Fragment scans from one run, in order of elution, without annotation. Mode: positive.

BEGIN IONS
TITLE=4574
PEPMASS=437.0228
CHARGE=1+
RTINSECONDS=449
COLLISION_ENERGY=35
189.0047 100
355.0199 26
END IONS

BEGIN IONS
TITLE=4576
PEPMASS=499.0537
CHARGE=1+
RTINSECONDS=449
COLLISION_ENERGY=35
62.9814 9
167.0223 45
189.0043 98
355.0196 100
499.0530 4
END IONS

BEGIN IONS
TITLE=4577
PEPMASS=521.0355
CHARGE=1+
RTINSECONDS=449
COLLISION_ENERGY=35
189.0047 100
355.0200 5
521.0348 6
END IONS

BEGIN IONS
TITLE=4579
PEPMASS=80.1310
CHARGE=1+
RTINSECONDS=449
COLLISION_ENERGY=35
42.0416 10
44.0462 31
60.0743 24
61.0916 7
62.0884 100
END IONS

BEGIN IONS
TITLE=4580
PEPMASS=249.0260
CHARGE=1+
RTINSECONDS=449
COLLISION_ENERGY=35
62.9814 84
167.0223 67
189.0043 100
END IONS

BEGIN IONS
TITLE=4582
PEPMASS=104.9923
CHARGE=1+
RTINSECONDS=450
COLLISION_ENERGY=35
47.0120 15
48.0028 16
50.9262 15
64.0154 100
104.9921 25
END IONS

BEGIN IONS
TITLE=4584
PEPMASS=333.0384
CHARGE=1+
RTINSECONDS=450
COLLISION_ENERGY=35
169.9855 5
170.1001 100
189.0047 5
190.0082 6
END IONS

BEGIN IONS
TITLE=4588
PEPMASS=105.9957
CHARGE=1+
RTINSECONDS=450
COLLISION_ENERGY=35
41.0130 45
42.0337 52
45.0334 62
48.0139 43
70.0648 100
88.0753 91
END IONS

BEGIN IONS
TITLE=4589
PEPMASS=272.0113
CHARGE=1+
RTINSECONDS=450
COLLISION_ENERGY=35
84.0956 30
104.9920 72
189.0045 64
190.0078 100
END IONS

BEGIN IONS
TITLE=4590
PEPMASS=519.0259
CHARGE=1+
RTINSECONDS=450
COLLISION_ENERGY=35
128.9530 14
189.0043 80
190.0077 5
191.0088 9
271.0070 13
273.0119 12
294.9681 6
355.0193 100
437.0217 6
END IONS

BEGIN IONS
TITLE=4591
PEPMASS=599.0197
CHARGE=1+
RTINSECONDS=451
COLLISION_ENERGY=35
104.9919 16
186.9949 13
189.0043 100
268.9978 11
270.0015 4
271.0070 95
353.0099 27
435.0129 12
END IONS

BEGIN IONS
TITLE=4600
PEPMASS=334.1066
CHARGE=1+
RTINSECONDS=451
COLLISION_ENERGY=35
128.9532 8
169.9857 7
170.1001 100
END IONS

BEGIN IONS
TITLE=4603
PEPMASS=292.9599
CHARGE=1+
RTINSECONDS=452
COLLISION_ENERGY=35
128.9531 100
END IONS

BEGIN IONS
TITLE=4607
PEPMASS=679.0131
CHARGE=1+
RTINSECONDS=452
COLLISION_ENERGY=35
104.9921 65
186.9951 80
268.9982 100
351.0010 11
433.0039 32
515.0060 4
END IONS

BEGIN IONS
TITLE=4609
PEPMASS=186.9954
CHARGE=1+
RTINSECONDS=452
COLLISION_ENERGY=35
49.0228 47
49.8100 51
54.2321 43
62.9815 77
65.1140 45
71.1780 43
90.4312 53
103.5325 50
156.6745 60
158.7680 45
178.2890 100
178.4640 58
182.5625 44
END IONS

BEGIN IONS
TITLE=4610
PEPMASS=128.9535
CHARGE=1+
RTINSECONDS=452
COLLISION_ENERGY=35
44.0494 18
51.0615 9
52.9934 9
55.0516 10
61.9736 23
62.9814 100
70.0228 9
78.0710 9
97.1164 10
128.9531 43
END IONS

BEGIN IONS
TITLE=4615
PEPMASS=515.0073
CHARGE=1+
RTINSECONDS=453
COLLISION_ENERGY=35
104.9923 99
186.9954 81
268.9985 100
END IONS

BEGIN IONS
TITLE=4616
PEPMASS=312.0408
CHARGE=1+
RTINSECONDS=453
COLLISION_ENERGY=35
148.0341 100
189.0043 4
END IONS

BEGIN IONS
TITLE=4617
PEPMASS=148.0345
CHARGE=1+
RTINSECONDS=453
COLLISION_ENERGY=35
62.9816 30
98.9147 17
102.0912 18
148.0339 100
END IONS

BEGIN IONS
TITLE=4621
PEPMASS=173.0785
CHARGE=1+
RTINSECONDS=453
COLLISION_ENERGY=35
86.0962 50
98.0902 13
106.9652 13
113.0647 13
114.1136 12
173.0779 100
END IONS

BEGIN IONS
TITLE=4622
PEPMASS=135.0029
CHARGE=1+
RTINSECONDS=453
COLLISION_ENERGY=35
50.9660 94
50.9717 78
55.0151 82
88.8999 90
91.1038 83
107.0489 100
118.9040 92
END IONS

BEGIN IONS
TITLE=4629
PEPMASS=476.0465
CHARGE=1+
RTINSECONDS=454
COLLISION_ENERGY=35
148.0341 100
312.0404 13
END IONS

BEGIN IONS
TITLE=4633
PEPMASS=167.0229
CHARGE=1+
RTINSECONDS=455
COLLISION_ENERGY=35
62.9814 100
167.0222 5
END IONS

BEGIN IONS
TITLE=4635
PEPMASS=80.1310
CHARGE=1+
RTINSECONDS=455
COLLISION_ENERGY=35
42.0416 8
44.0462 31
60.0743 28
61.0918 5
62.0884 100
END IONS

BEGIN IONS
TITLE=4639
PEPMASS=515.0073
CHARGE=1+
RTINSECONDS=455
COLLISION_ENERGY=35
184.9798 6
189.0048 100
271.0078 62
353.0108 11
END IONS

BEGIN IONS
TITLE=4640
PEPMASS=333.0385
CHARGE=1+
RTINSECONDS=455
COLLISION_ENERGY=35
62.9814 10
189.0043 100
228.9969 17
END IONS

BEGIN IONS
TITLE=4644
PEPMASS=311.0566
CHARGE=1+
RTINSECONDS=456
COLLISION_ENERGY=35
62.9815 6
104.9921 10
148.0343 5
189.0047 100
END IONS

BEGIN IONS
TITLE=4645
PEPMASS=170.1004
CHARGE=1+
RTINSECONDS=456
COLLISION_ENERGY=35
68.0492 90
70.0649 100
111.0912 95
121.9327 17
170.0999 76
END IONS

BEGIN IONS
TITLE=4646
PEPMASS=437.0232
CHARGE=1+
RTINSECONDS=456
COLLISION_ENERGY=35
189.0044 100
191.0088 6
355.0196 33
END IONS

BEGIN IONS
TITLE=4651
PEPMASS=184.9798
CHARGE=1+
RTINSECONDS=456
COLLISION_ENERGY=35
50.7253 37
62.9815 33
65.4888 13
89.4887 14
94.1335 14
96.6660 15
97.5812 13
99.2193 14
126.2459 13
178.2859 100
184.9792 17
END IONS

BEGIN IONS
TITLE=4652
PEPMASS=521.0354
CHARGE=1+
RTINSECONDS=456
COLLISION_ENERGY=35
128.9532 7
189.0047 100
355.0207 6
521.0370 6
END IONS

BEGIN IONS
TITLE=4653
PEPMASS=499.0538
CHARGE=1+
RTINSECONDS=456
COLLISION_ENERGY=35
62.9815 13
128.9531 21
167.0225 38
170.0999 43
171.1034 26
186.9948 5
187.9983 5
189.0044 83
252.9668 5
335.1089 7
355.0197 100
END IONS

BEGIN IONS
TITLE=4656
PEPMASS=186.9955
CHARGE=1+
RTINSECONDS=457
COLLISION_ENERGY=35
104.9919 100
END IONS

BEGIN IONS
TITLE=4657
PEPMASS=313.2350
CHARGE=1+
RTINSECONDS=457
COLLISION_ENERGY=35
68.9289 7
104.9920 8
148.0341 38
149.0183 13
149.0376 39
176.0583 8
189.0043 23
222.0644 8
222.1484 7
225.0697 7
260.9508 7
270.8195 7
291.1691 7
313.2344 100
END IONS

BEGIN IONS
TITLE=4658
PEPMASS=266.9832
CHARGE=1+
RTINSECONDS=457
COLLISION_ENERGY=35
51.0299 28
162.9929 33
184.9793 100
191.0501 28
191.2463 39
192.0558 78
248.0433 31
249.7462 33
END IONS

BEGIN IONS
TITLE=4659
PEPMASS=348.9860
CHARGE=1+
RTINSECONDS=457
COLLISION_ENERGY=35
57.9764 4
162.9934 6
180.0201 9
183.8833 5
184.8888 10
184.9793 100
192.0560 7
219.8384 5
230.1015 4
266.9823 7
267.0888 8
298.3595 5
END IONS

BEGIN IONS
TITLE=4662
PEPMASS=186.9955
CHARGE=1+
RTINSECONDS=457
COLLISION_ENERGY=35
45.4612 19
45.7170 25
49.0061 19
52.2676 19
62.9815 33
65.7137 20
66.5580 19
67.1309 20
70.1733 21
71.3110 18
102.5744 20
134.8386 23
140.5436 24
178.2872 100
END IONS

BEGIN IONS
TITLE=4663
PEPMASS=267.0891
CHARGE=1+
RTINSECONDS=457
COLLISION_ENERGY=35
155.9004 37
180.0200 81
184.9792 49
192.0561 100
253.0935 40
END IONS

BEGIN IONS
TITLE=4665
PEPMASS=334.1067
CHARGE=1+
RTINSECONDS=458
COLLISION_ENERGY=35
104.9921 4
128.9532 11
169.9857 6
170.1001 100
END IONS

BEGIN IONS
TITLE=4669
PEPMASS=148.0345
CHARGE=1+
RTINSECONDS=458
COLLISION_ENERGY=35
44.9792 6
46.9948 34
47.0634 5
55.8979 6
74.0056 100
88.0212 15
102.0005 6
110.9686 6
END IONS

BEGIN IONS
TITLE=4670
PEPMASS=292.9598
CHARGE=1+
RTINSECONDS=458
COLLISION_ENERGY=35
128.9531 100
END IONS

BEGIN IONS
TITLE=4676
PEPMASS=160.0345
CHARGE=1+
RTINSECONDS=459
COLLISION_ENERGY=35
78.0888 51
128.8604 57
135.9581 55
140.0286 55
160.0344 100
END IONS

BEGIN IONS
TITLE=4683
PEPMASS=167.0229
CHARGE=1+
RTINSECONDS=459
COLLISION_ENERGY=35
53.0246 13
55.0616 11
62.0179 10
62.0885 17
62.9814 100
102.9743 11
104.0574 20
115.9488 12
121.0837 54
126.0215 16
126.1358 47
130.9343 14
167.0220 11
END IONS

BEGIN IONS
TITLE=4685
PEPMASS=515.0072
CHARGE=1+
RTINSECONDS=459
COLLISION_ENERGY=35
104.9922 100
186.9954 83
268.9984 98
END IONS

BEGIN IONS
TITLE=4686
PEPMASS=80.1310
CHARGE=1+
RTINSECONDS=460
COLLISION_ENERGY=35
42.0416 10
44.0462 43
48.0744 6
58.0698 6
60.0743 32
61.0916 9
62.0884 100
END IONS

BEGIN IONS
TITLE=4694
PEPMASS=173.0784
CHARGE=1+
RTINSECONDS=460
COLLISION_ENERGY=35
86.0961 41
98.1012 18
104.8502 19
129.1207 20
173.0777 100
END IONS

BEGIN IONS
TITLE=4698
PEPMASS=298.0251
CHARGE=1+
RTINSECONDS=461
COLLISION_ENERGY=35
133.9820 9
134.0184 100
END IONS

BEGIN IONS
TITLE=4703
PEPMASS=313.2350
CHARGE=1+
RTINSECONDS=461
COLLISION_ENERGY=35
62.9817 8
113.1120 9
148.0340 11
149.0182 17
149.0377 12
156.8819 9
221.1489 8
231.0344 15
313.2343 100
END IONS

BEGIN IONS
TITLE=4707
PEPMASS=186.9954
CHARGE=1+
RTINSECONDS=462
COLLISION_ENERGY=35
104.9919 100
END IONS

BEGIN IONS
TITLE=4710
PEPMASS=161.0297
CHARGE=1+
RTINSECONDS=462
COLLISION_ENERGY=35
57.0241 13
62.9815 100
99.0993 12
99.1327 16
139.0121 15
161.0291 29
END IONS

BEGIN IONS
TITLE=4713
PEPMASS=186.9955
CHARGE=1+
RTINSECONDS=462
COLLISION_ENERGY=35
47.1150 22
50.7255 27
52.8790 27
53.5157 20
72.3846 20
77.1306 21
78.0504 20
94.5012 23
95.6167 21
104.9918 100
105.9953 93
110.5057 20
139.3058 22
178.2912 27
END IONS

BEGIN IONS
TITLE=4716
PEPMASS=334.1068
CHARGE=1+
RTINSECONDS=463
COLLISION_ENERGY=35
104.9921 11
128.9533 18
169.9857 7
170.1001 100
END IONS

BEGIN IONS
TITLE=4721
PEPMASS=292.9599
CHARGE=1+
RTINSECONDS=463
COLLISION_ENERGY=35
128.9531 100
END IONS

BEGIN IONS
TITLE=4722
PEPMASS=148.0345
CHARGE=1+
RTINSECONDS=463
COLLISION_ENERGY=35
46.9948 39
74.0056 100
100.9802 13
148.0340 20
END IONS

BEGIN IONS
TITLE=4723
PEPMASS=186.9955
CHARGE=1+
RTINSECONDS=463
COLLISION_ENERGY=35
56.9408 91
62.9815 91
86.1151 100
92.8918 92
97.1004 88
102.1299 84
104.9921 81
133.9917 82
141.9277 100
END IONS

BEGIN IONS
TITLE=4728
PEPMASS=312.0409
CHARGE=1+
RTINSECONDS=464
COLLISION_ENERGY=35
104.9919 7
148.0340 100
189.0044 10
219.0567 6
END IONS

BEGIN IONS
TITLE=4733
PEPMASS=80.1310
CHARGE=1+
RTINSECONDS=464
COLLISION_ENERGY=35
42.0416 8
44.0462 40
48.0744 6
60.0743 23
61.0917 6
62.0884 100
END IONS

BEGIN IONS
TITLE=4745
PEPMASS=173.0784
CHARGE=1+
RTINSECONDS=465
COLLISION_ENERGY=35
50.8999 19
86.0961 40
88.9405 22
101.0312 21
108.0368 21
121.8489 20
157.9562 21
173.0778 100
END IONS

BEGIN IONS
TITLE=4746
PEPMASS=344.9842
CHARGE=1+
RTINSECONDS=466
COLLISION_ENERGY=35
69.0778 6
74.0265 5
104.9919 100
155.8898 5
172.9395 6
262.9810 29
275.7391 6
326.9404 6
END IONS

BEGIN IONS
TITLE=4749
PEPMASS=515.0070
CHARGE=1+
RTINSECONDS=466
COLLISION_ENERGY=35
104.9919 93
186.9949 81
268.9977 100
END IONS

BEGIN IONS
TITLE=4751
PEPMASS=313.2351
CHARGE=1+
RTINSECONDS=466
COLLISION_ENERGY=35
75.0770 7
104.1263 7
237.9883 7
238.8510 7
289.8882 7
313.2346 100
END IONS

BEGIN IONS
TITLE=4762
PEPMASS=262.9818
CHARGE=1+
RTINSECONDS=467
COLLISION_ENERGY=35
49.0563 17
49.0778 17
57.0339 16
69.0996 17
104.9920 100
163.8672 16
215.7935 16
241.2812 15
END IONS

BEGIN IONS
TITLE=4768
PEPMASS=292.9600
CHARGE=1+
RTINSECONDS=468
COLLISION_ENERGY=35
128.9530 100
END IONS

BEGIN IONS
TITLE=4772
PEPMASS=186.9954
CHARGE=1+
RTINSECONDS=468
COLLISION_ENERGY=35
104.9919 100
END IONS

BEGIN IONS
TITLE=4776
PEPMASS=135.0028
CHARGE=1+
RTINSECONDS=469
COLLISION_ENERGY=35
50.0585 100
55.0670 92
121.9985 87
130.0320 82
END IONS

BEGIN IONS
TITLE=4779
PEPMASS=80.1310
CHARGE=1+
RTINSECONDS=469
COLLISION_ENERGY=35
42.0416 10
44.0462 37
60.0743 28
62.0884 100
END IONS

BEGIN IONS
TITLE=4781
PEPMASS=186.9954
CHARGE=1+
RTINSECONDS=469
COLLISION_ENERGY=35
83.9737 33
103.0131 31
104.9916 100
105.9953 45
END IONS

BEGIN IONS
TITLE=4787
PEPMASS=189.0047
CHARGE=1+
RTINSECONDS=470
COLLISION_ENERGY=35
52.0742 85
54.9564 100
81.9544 97
113.9921 84
END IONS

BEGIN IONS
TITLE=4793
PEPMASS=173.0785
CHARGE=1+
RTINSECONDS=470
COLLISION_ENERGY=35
67.0537 34
86.0962 76
118.0068 31
123.9713 28
173.0777 100
END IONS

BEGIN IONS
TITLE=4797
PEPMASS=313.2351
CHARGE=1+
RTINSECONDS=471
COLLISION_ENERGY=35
59.0602 10
97.9804 9
112.0043 8
119.0567 8
186.8895 9
220.0590 10
313.2345 100
END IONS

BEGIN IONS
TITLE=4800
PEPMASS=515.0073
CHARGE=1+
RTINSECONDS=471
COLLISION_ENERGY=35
104.9922 100
186.9953 80
268.9984 89
END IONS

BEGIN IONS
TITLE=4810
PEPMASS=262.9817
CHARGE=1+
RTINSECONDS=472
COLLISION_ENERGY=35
59.0845 19
104.9920 100
156.9813 26
211.0097 23
237.1239 23
247.7711 22
END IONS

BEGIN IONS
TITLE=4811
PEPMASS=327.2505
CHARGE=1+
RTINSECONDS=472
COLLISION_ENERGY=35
80.9475 37
89.0593 19
91.9939 17
98.9838 68
104.9921 22
108.0984 18
147.0171 17
184.8680 16
237.1529 18
288.1121 20
327.2498 100
END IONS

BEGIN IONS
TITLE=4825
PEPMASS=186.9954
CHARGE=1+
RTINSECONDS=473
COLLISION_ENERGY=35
104.9919 100
END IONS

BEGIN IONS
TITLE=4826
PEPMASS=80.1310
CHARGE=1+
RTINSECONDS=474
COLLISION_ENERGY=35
42.0416 8
44.0462 33
60.0743 24
61.0916 12
62.0884 100
END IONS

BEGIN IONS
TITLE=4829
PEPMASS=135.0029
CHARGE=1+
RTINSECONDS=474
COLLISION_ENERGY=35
53.0750 81
73.9998 97
79.0539 100
93.9416 94
119.9301 87
END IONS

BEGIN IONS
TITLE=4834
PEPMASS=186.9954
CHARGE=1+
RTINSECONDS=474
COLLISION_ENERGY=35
46.0651 30
76.0387 34
77.9753 31
104.9919 100
105.9952 82
113.8997 30
END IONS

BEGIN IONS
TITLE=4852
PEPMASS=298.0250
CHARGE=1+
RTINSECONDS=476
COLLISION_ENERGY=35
134.0184 100
END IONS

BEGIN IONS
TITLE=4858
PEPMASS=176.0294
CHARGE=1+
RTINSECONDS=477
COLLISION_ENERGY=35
58.9487 22
60.0805 61
69.8801 20
85.0281 62
117.0542 48
176.0289 100
END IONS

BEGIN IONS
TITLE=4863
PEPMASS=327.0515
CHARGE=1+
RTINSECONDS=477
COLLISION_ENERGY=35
134.0184 100
END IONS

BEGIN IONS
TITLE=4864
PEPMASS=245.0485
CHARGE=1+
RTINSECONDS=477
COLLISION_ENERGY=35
80.9475 27
104.9919 8
134.0184 100
END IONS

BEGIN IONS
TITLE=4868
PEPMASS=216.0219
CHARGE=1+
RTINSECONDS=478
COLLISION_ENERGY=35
56.0493 7
62.9816 8
82.0944 4
88.0213 6
128.0306 4
134.0184 100
174.0155 4
END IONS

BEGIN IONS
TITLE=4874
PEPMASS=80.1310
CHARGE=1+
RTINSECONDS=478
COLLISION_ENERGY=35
42.0416 8
44.0462 35
48.0744 6
51.0783 4
54.9303 4
60.0743 23
61.0916 10
62.0884 100
END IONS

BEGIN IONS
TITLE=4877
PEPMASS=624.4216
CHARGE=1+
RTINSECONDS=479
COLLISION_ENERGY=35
69.0975 45
134.0186 86
163.9075 48
176.0402 100
465.5121 50
END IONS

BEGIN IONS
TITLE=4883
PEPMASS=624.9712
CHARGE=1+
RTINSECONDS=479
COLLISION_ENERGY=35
99.9986 38
125.1347 35
134.0182 42
135.0542 39
176.0404 100
412.8690 49
418.1522 42
448.0688 41
END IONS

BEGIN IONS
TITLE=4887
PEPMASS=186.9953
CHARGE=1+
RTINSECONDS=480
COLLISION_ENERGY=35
50.7259 5
51.4070 5
51.5927 5
59.8216 5
78.6405 4
82.9748 5
86.5748 4
104.9919 100
112.6877 5
141.5461 4
150.3844 5
153.0958 5
178.2868 12
180.6823 4
END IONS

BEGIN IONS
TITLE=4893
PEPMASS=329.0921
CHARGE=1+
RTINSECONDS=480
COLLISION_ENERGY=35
86.9927 6
134.0186 47
158.0299 9
176.0405 100
END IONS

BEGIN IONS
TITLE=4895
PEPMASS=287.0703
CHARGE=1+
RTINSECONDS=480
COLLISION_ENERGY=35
62.9816 4
86.9927 8
134.0186 71
158.0298 10
176.0405 100
END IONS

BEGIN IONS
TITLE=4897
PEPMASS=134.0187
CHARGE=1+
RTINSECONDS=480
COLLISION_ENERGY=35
43.0289 24
44.0493 100
56.9843 15
92.0589 42
END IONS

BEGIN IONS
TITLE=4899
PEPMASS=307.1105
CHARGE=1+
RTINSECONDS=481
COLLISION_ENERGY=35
86.9927 11
134.0186 55
136.0478 5
158.0299 8
176.0406 100
END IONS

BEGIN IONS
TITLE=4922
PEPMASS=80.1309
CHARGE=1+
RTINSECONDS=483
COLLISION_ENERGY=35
42.0416 8
44.0462 25
45.0525 5
60.0743 26
61.0917 5
62.0884 100
END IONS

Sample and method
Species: Homo sapiens
MS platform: Thermo Orbitrap Fusion Lumos Tribrid
Study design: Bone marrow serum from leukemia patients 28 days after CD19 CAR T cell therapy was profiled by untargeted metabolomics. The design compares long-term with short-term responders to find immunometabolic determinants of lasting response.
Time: day 28 after CAR T infusion
Material: bone marrow serum
Treatment: CD19 CAR T cell therapy
Method: HILIC positive
Clinical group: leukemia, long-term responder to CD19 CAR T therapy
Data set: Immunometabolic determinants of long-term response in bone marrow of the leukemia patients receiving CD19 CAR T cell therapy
